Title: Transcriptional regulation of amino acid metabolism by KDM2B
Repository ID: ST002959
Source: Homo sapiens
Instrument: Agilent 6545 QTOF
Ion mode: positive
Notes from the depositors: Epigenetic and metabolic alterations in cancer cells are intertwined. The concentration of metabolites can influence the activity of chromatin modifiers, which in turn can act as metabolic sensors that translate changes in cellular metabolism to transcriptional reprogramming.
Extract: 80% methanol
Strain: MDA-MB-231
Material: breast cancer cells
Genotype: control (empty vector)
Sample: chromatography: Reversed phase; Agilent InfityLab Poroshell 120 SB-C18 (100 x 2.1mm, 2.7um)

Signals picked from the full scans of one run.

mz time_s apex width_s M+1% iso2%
437.1327 87 2.3e5 5 - -
362.9986 87 2.1e5 3 - -
293.1699 87 2.1e5 3 - -
694.9357 87 2.1e5 4 - -
467.1363 87 2.1e5 4 - -
796.0344 87 1.9e5 3 - -
481.9866 87 1.9e5 3 - -
218.9805 87 1.8e5 3 - -
665.9815 87 1.8e5 3 - -
329.2172 87 1.7e5 4 - -
484.2754 88 1.4e6 6 22 4
369.0060 88 1.1e6 4 16 -
334.9950 88 1.1e6 3 10 -
114.0662 88 6.2e5 12 - -
356.9774 88 6.0e5 4 - -
298.9508 88 5.3e5 5 - -
299.0844 88 4.6e5 7 - -
276.9692 88 4.0e5 5 - -
503.0271 88 3.8e5 3 - -
327.0848 88 3.1e5 5 - -
469.1054 88 2.8e5 8 22 -
236.9501 88 2.8e5 5 - -
216.9478 88 2.1e5 3 - -
200.9740 88 1.4e6 3 - -
205.1180 88 1.1e6 4 - -
112.0506 88 1.0e6 4 - -
320.9325 88 2.2e5 3 - -
216.0294 89 5.8e5 11 - -
207.0428 89 5.8e5 3 - -
229.0246 89 5.4e5 3 - -
186.0158 89 5.3e5 5 - -
156.1015 89 4.8e5 3 - -
266.0737 89 4.6e5 3 - -
258.9325 89 3.8e5 5 - -
226.0774 89 1.9e5 5 - -
311.9820 89 1.7e5 3 - -
164.9297 90 7.8e5 3 - -
104.1072 90 5.8e5 4 - -
193.1179 90 5.3e5 3 - -
222.9137 90 4.0e5 8 - -
